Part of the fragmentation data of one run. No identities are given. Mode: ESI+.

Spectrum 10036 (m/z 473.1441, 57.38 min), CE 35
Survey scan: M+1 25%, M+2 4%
205.9827:16 339.2822:17 353.0587:53 357.4261:12 375.3295:34 398.9191:34 406.2790:14 424.0652:13 427.1291:23 455.3015:100

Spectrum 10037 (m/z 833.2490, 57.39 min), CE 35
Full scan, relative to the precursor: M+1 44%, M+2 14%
271.1317:70 272.1616:34 432.9940:8 434.0158:7 519.1185:65 520.1033:100 568.2458:2 585.2521:3 586.1479:8 816.1418:4

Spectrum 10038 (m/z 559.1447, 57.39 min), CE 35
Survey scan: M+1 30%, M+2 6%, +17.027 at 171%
388.9979:27 395.8832:28 478.5082:39 479.1923:53 515.5173:29 530.8648:27 532.0710:37 541.2175:100 542.2695:38 550.5558:34

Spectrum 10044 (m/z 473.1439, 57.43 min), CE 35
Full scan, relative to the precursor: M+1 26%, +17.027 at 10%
252.9591:25 263.0368:13 307.1270:16 311.2899:17 341.2893:39 410.1644:33 419.1748:37 426.2749:19 427.3853:20 455.2464:100

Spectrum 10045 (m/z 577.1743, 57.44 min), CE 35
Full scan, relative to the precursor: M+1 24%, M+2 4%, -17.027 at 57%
216.9144:8 287.1880:7 371.4518:7 395.1852:100 396.1640:78 510.1070:8 558.5400:27 559.2515:47 562.2031:8 567.8203:8

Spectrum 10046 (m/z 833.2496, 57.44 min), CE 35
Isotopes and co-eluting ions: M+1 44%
271.1395:74 272.1693:38 433.0364:5 434.0712:7 476.2349:3 519.1266:68 520.0790:100 585.1517:3 586.2462:8 816.1108:3

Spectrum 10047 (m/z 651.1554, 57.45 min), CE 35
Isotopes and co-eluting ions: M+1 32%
271.0608:100 272.0844:77 404.2550:3 433.0542:4 434.1805:6 476.1524:4 519.0557:27 520.1750:80 564.9929:2 566.0752:7

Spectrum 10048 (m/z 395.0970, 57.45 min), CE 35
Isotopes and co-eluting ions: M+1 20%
118.9463:4 119.9966:3 127.0939:4 146.9966:100 147.9794:73 165.0474:3 291.1334:7 292.1578:13 377.3612:6 378.2000:21

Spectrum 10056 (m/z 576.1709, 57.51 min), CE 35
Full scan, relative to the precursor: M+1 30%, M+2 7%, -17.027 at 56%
255.1094:3 358.9279:5 394.9739:100 465.0760:3 541.1179:3 557.8308:4 558.5611:8

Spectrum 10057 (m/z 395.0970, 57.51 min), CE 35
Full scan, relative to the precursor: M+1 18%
119.0053:4 127.0544:3 146.9547:100 164.9838:4 231.1057:4 291.1204:13 377.1532:11

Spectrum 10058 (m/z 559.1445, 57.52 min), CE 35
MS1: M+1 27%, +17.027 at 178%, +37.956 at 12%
311.2126:49 341.0020:22 394.9418:76 433.1917:60 455.0448:41 500.5783:23 513.0281:25 515.1426:27 540.1694:24 541.1171:100

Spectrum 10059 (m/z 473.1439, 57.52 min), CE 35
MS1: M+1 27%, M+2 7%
194.1302:10 261.0635:10 316.3141:12 340.7985:13 367.2108:14 407.9356:13 433.2337:11 450.5470:23 455.1514:100 464.4548:10

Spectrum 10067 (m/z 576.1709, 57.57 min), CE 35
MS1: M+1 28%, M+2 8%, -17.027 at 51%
255.0914:3 358.9376:3 394.9921:100 447.0488:3 465.1420:3 557.5876:5 558.4695:11

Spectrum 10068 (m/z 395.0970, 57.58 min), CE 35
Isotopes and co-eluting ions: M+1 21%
118.8957:4 127.0142:3 146.9949:100 165.0600:4 231.0053:4 291.1920:13 377.2143:13

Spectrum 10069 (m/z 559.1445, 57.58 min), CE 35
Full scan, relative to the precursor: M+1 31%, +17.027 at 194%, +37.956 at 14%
385.6851:25 395.2189:48 425.0584:19 476.7936:21 499.1517:22 509.3307:21 513.2486:25 515.1367:24 541.0850:100 549.8279:21

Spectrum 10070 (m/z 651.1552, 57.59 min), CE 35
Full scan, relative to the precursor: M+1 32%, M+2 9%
271.0783:100 272.0497:70 433.0345:4 434.1878:5 475.1393:3 476.1219:4 519.1060:36 520.1861:66 565.0229:3 566.0485:6

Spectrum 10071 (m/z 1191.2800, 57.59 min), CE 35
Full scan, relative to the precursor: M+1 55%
519.1316:95 561.0436:7 761.1041:6 778.9938:30 808.9395:6 942.7556:15 943.3575:10 1009.0908:8 1027.0422:100 1173.1907:12

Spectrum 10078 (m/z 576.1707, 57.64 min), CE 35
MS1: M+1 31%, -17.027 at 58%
255.1716:4 358.8458:4 394.4794:20 395.1362:100 447.2826:2 465.0957:3 541.2795:2 557.5414:6 558.3220:12

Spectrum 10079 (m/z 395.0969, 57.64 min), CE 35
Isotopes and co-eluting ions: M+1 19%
118.9573:5 126.9917:4 146.9292:100 165.0005:5 230.9826:4 291.1558:12 377.1036:13

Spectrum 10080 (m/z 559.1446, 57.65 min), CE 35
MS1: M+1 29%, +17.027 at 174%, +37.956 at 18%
209.1380:10 379.3229:13 395.1272:29 500.4088:17 509.2035:25 513.2781:15 515.3812:20 522.8377:10 540.2700:22 541.2943:100

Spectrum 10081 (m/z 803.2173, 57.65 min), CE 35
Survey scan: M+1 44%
287.1705:36 301.1125:14 302.1935:8 305.1393:7 325.1221:10 337.2076:34 355.0613:29 487.0520:11 517.0256:100 785.0858:7

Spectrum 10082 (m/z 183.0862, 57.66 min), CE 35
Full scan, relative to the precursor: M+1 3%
68.9820:4 98.9131:2 111.0241:3 128.9820:11 141.9826:8 146.9501:58 164.9491:100

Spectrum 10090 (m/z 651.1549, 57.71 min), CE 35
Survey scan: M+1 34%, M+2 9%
271.0804:100 433.0590:4 475.1258:3 519.0853:62 565.0040:5

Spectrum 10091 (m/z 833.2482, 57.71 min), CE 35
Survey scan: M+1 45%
271.0479:72 313.1828:2 433.0765:9 475.1545:3 519.1133:100 585.1711:8 815.1885:2

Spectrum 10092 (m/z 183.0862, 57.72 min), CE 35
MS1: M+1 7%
68.8964:4 98.9936:3 110.9854:3 128.9951:11 137.0201:2 141.9084:11 147.0835:63 164.9204:100

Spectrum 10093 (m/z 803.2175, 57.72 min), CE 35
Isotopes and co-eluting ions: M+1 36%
287.1956:32 301.2002:5 305.1884:8 325.2134:12 337.1777:33 355.1717:33 487.1313:12 517.0798:100 773.1540:9 785.1503:5

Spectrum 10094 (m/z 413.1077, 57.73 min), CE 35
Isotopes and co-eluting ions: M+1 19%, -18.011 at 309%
226.9665:8 279.8585:7 297.2636:12 300.6773:9 327.0234:10 354.9776:9 371.4273:16 377.3059:14 394.4024:64 395.2723:100

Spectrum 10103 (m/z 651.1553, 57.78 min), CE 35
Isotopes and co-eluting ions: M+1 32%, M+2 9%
271.0296:100 433.0219:4 475.2360:3 519.0692:57 565.0975:5

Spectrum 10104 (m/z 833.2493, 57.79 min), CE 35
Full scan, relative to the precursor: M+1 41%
271.0582:74 313.1777:3 432.9965:10 475.1152:3 519.0549:100 585.1678:13 814.9217:3

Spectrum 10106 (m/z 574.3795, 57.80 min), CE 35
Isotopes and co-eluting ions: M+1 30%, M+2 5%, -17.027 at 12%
172.9976:21 177.0153:23 190.9652:15 214.9732:9 235.0618:9 264.9318:13 309.3277:9 323.0691:9 411.0957:10 557.0292:100

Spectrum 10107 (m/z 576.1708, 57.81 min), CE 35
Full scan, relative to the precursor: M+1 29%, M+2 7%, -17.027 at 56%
316.3198:5 358.9831:5 393.4039:5 394.9778:87 396.0568:100 407.2637:7 503.2440:4 540.9025:4 558.7886:30 559.5789:34

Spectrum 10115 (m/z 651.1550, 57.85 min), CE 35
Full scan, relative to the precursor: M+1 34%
271.0561:100 403.2244:2 433.0289:5 475.1600:3 519.0903:60 521.1260:3 565.0777:6

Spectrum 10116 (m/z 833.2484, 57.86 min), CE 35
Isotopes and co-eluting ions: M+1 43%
271.1393:86 313.1628:3 349.1835:3 433.0478:7 475.1799:2 519.0759:100 567.1578:3 584.7453:5 585.3547:13 815.2570:5

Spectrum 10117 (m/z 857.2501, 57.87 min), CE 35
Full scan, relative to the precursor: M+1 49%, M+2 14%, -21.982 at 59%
271.1124:100 367.1787:5 519.0895:58 573.1577:11 591.1661:16 609.3224:8 803.1575:5 813.1511:8 821.2687:10 839.1009:83

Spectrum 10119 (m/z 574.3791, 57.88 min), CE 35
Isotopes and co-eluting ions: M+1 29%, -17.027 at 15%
172.9818:17 177.0795:11 190.8196:19 221.0363:10 265.3328:11 278.8090:10 352.6544:12 367.1531:11 493.3823:33 557.0045:100

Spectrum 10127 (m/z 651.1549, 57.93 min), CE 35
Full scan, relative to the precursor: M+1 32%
271.0677:100 272.1089:64 433.2879:5 434.1339:3 519.0967:40 520.1147:65 521.2318:9 522.2360:3 564.9944:3 566.0926:7

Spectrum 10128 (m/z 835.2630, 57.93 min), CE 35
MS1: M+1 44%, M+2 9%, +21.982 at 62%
271.0792:85 433.0663:8 475.1781:3 519.1234:100 520.0322:6 521.0723:4 586.6738:2 587.2850:8 817.1577:3

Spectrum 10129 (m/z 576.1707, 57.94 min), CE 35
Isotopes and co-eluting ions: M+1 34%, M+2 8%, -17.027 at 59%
395.0311:55 395.9908:100 437.0613:8 532.5549:7 541.2971:14 547.6205:7 558.1655:19 559.3047:57 560.2531:9 568.3680:13

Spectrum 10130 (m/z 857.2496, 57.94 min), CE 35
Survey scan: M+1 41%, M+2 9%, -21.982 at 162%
271.0797:100 433.1022:7 519.1731:90 573.2451:6 591.0968:14 609.1049:8 771.0865:6 813.2844:10 821.2006:10 839.0964:64

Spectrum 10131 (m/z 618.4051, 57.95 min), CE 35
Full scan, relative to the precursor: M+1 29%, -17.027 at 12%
234.9054:12 265.1096:15 309.0464:15 352.9004:10 455.2867:11 456.1172:9 484.4988:16 575.3371:15 600.1422:40 601.0806:100

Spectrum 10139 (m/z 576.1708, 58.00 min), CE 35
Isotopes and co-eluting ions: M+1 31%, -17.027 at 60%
255.0322:4 359.0018:3 395.0562:100 539.9438:2 557.5407:7 558.4464:13

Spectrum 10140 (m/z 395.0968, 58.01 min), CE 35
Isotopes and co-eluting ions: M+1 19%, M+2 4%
119.0201:4 127.0392:3 146.9623:100 165.0041:4 231.0887:6 291.0807:12 377.2562:12

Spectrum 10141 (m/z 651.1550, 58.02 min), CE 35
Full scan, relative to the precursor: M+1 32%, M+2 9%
271.0629:100 272.0719:79 433.0496:3 434.0746:6 476.1290:4 519.1122:34 520.0981:77 521.1604:4 565.0947:3 566.1579:6

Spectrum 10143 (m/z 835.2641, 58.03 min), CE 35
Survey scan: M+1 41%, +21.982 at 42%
270.9998:88 272.1582:3 433.1114:10 475.2676:3 519.0740:100 520.0740:4 521.1633:3 587.0951:7 749.0372:3 817.2794:3

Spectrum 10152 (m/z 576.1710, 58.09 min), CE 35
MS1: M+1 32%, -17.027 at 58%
164.9796:2 254.9739:7 358.8634:4 395.2419:100 532.2753:3 539.3401:2 541.0693:3 547.3474:2 557.3942:10 558.4737:14

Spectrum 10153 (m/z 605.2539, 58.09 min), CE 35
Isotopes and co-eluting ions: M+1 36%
407.1967:3 439.1544:3 451.1079:15 515.2742:4 543.2701:28 559.2125:5 561.3836:4 569.1598:31 577.1373:2 587.1437:100

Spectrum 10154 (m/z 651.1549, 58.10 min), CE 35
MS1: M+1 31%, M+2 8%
271.0603:100 272.0711:97 433.1038:2 434.1067:5 475.0958:3 476.1733:6 519.0389:31 520.0975:93 565.1339:3 566.1098:8

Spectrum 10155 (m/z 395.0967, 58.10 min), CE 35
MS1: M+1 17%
119.0367:4 126.9961:3 146.9604:100 164.9781:3 231.0490:4 291.0561:11 377.2202:13

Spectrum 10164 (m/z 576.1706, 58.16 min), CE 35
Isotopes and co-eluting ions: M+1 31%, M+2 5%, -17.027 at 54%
164.9530:2 358.9583:5 394.9679:100 541.2615:3 557.6633:15 558.4483:12

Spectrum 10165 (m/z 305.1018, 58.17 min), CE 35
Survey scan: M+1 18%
202.9893:100

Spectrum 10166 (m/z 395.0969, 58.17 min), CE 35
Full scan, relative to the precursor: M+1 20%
119.0301:5 126.9364:4 146.9616:100 164.9640:4 213.0112:2 231.1225:4 291.1872:13 376.9944:15

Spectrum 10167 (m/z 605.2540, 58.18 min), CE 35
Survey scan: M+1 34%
439.1125:3 441.2844:4 451.1342:12 515.2189:4 543.2630:26 559.3703:5 561.2662:4 569.2403:30 577.2305:2 587.1730:100

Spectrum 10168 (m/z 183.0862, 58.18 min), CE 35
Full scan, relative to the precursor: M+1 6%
68.9522:2 98.9555:6 113.0187:2 128.9260:6 138.9706:3 141.0069:2 141.8632:6 147.0547:36 164.9794:100

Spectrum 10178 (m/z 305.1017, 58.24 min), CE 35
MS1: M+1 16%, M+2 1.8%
202.9289:100

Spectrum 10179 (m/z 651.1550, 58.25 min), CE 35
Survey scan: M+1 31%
271.1210:100 433.1453:5 475.1536:3 519.1271:60 564.9964:6

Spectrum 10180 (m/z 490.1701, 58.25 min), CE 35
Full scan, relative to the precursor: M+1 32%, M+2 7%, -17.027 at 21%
175.2011:16 251.2113:9 273.1581:8 309.2544:8 325.2887:10 376.2694:7 413.4389:7 449.3499:10 471.9868:26 473.1795:100

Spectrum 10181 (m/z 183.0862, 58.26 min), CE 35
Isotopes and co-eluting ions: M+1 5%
98.9101:7 112.9639:3 123.0352:2 124.9834:2 128.9929:5 138.9635:3 141.0518:3 141.8876:4 147.0031:29 164.9645:100

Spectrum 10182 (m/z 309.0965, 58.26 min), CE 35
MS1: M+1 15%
126.8728:6 146.9560:100 203.1341:12 206.1378:4 206.9785:4 213.0271:35 217.0799:5 245.2132:5 263.0129:8 291.1484:44

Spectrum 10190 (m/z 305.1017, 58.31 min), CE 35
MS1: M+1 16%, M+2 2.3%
202.9781:100

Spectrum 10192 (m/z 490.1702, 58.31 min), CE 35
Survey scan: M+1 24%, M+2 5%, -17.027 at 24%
147.1277:40 212.9376:28 270.2388:30 271.9849:26 385.2273:28 398.1476:32 444.6585:76 456.1245:28 472.2521:55 473.1783:100

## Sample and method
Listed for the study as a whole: Petroselinum crispum, blank sample
MS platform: LTQ-FT (Thermo Fisher Scientific)
Sample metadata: tissue: shoot; cultivar: Paramount; organism: Petroselinum crispum; treatment: greenhouse grown, 15N labeled
Title: LC-MS analysis of parsley
